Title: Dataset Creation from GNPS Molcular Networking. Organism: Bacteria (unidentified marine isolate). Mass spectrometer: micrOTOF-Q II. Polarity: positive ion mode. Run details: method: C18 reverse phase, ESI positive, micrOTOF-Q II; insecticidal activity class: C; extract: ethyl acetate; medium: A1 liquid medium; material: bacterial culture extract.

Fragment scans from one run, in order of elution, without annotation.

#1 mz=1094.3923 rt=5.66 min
1. add_peak(316.050, 4.6)
2. add_peak(330.042, 4.1)
3. add_peak(333.039, 5.1)
4. add_peak(348.044, 4.6)
5. add_peak(467.099, 8.9)
6. add_peak(468.098, 14.2)
7. add_peak(573.167, 7.4)
8. add_peak(574.162, 7.4)
9. add_peak(575.157, 100.0)
10. add_peak(576.161, 38.4)
11. add_peak(577.158, 7.7)
12. add_peak(616.185, 4.2)
13. add_peak(834.271, 22.3)
14. add_peak(835.271, 13.1)
15. add_peak(836.279, 9.6)
16. add_peak(852.273, 35.7)
17. add_peak(853.287, 14.4)
18. add_peak(854.273, 10.4)

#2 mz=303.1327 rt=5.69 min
1. add_peak(107.050, 4.2)
2. add_peak(115.054, 11.9)
3. add_peak(123.074, 3.1)
4. add_peak(130.064, 3.5)
5. add_peak(261.128, 10.7)
6. add_peak(267.115, 3.1)
7. add_peak(268.121, 3.3)
8. add_peak(285.122, 100.0)
9. add_peak(286.129, 16.7)
10. add_peak(303.133, 43.4)

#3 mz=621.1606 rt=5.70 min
1. add_peak(263.133, 10.6)
2. add_peak(315.039, 15.0)
3. add_peak(333.049, 38.8)
4. add_peak(334.051, 24.0)
5. add_peak(340.098, 10.4)
6. add_peak(346.133, 9.8)
7. add_peak(350.049, 11.9)
8. add_peak(355.116, 10.2)
9. add_peak(359.078, 13.8)
10. add_peak(360.116, 10.9)
11. add_peak(361.050, 100.0)
12. add_peak(362.063, 42.8)
13. add_peak(380.146, 10.4)
14. add_peak(402.062, 10.6)
15. add_peak(453.970, 10.4)
16. add_peak(575.165, 26.9)
17. add_peak(576.169, 16.3)
18. add_peak(578.161, 10.4)

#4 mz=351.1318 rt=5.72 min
1. add_peak(103.036, 6.2)
2. add_peak(110.114, 5.3)
3. add_peak(111.110, 6.1)
4. add_peak(121.031, 5.9)
5. add_peak(130.062, 95.7)
6. add_peak(130.158, 8.8)
7. add_peak(131.064, 10.3)
8. add_peak(158.058, 36.3)
9. add_peak(159.073, 10.0)
10. add_peak(160.066, 5.1)
11. add_peak(255.104, 4.5)
12. add_peak(292.094, 100.0)
13. add_peak(293.101, 33.6)
14. add_peak(306.140, 6.2)
15. add_peak(320.097, 4.1)
16. add_peak(332.080, 4.4)
17. add_peak(333.115, 14.3)
18. add_peak(349.209, 5.8)

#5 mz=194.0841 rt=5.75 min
1. add_peak(103.052, 6.4)
2. add_peak(105.036, 5.6)
3. add_peak(106.068, 4.4)
4. add_peak(107.048, 100.0)
5. add_peak(108.052, 17.1)
6. add_peak(116.047, 8.5)
7. add_peak(117.049, 5.9)
8. add_peak(119.061, 6.8)
9. add_peak(121.069, 9.1)
10. add_peak(124.108, 8.1)
11. add_peak(130.063, 6.5)
12. add_peak(132.051, 6.5)
13. add_peak(133.176, 6.2)
14. add_peak(134.066, 19.5)
15. add_peak(139.065, 5.8)
16. add_peak(146.068, 6.8)
17. add_peak(166.112, 6.7)
18. add_peak(169.134, 7.5)

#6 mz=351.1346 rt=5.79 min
1. add_peak(95.049, 5.3)
2. add_peak(104.036, 5.2)
3. add_peak(107.046, 7.8)
4. add_peak(121.025, 7.3)
5. add_peak(129.066, 5.2)
6. add_peak(130.064, 78.7)
7. add_peak(134.054, 6.4)
8. add_peak(141.062, 5.0)
9. add_peak(158.058, 32.1)
10. add_peak(159.063, 8.7)
11. add_peak(163.045, 6.6)
12. add_peak(276.193, 4.9)
13. add_peak(291.119, 5.1)
14. add_peak(292.097, 100.0)
15. add_peak(293.114, 10.4)
16. add_peak(315.121, 5.2)
17. add_peak(335.131, 9.0)
18. add_peak(349.063, 6.2)

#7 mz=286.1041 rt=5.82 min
1. add_peak(91.044, 11.3)
2. add_peak(103.056, 12.6)
3. add_peak(105.061, 9.6)
4. add_peak(107.042, 20.7)
5. add_peak(111.085, 8.3)
6. add_peak(128.044, 10.9)
7. add_peak(129.088, 11.3)
8. add_peak(130.066, 100.0)
9. add_peak(131.083, 10.0)
10. add_peak(158.082, 14.4)
11. add_peak(159.060, 8.7)
12. add_peak(171.021, 9.2)
13. add_peak(197.069, 7.6)
14. add_peak(244.234, 12.4)
15. add_peak(258.136, 7.6)
16. add_peak(267.057, 9.6)
17. add_peak(269.090, 20.9)
18. add_peak(270.090, 13.1)

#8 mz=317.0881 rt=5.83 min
1. add_peak(98.059, 29.5)
2. add_peak(102.087, 100.0)
3. add_peak(110.076, 18.5)
4. add_peak(111.124, 18.5)
5. add_peak(111.980, 20.0)
6. add_peak(138.062, 23.0)
7. add_peak(151.119, 20.5)
8. add_peak(253.084, 19.5)
9. add_peak(259.168, 22.5)
10. add_peak(262.117, 26.0)
11. add_peak(273.158, 25.5)
12. add_peak(275.101, 21.5)
13. add_peak(279.204, 21.0)
14. add_peak(283.180, 20.5)
15. add_peak(284.100, 35.5)
16. add_peak(298.136, 26.0)
17. add_peak(299.267, 26.5)
18. add_peak(300.118, 46.0)

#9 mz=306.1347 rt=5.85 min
1. add_peak(98.022, 4.0)
2. add_peak(108.053, 3.4)
3. add_peak(119.068, 3.6)
4. add_peak(120.074, 5.6)
5. add_peak(124.077, 3.4)
6. add_peak(130.059, 7.1)
7. add_peak(144.098, 3.7)
8. add_peak(257.089, 4.1)
9. add_peak(258.104, 6.4)
10. add_peak(259.015, 5.1)
11. add_peak(260.130, 4.6)
12. add_peak(273.075, 4.4)
13. add_peak(285.125, 5.0)
14. add_peak(286.127, 16.9)
15. add_peak(287.214, 4.1)
16. add_peak(288.115, 100.0)
17. add_peak(289.123, 20.4)
18. add_peak(304.142, 4.6)

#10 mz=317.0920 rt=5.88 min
1. add_peak(97.038, 16.8)
2. add_peak(101.057, 16.4)
3. add_peak(102.090, 100.0)
4. add_peak(103.046, 44.5)
5. add_peak(105.071, 19.0)
6. add_peak(109.075, 17.5)
7. add_peak(110.104, 18.6)
8. add_peak(123.075, 18.6)
9. add_peak(130.063, 25.5)
10. add_peak(156.076, 16.4)
11. add_peak(259.112, 19.3)
12. add_peak(273.115, 21.9)
13. add_peak(283.236, 18.6)
14. add_peak(297.097, 28.8)
15. add_peak(298.111, 18.2)
16. add_peak(299.109, 52.5)
17. add_peak(301.169, 19.0)
18. add_peak(315.106, 32.1)

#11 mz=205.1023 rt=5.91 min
1. add_peak(91.052, 21.2)
2. add_peak(92.052, 5.3)
3. add_peak(102.038, 7.7)
4. add_peak(103.052, 91.8)
5. add_peak(104.053, 17.0)
6. add_peak(105.061, 10.6)
7. add_peak(106.058, 3.3)
8. add_peak(114.043, 16.2)
9. add_peak(115.052, 4.4)
10. add_peak(117.055, 7.3)
11. add_peak(118.062, 3.4)
12. add_peak(120.080, 100.0)
13. add_peak(121.083, 8.8)
14. add_peak(130.075, 4.2)
15. add_peak(131.050, 6.0)
16. add_peak(132.079, 11.9)

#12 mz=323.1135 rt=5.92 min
1. add_peak(95.053, 6.2)
2. add_peak(107.034, 4.8)
3. add_peak(123.077, 8.9)
4. add_peak(133.063, 7.2)
5. add_peak(149.104, 4.7)
6. add_peak(193.137, 5.3)
7. add_peak(277.223, 5.5)
8. add_peak(279.163, 5.3)
9. add_peak(288.129, 11.6)
10. add_peak(289.125, 9.5)
11. add_peak(290.093, 10.1)
12. add_peak(303.128, 6.6)
13. add_peak(305.118, 9.4)
14. add_peak(306.141, 12.5)
15. add_peak(306.232, 6.7)
16. add_peak(307.103, 15.2)
17. add_peak(321.109, 6.2)
18. add_peak(323.115, 100.0)
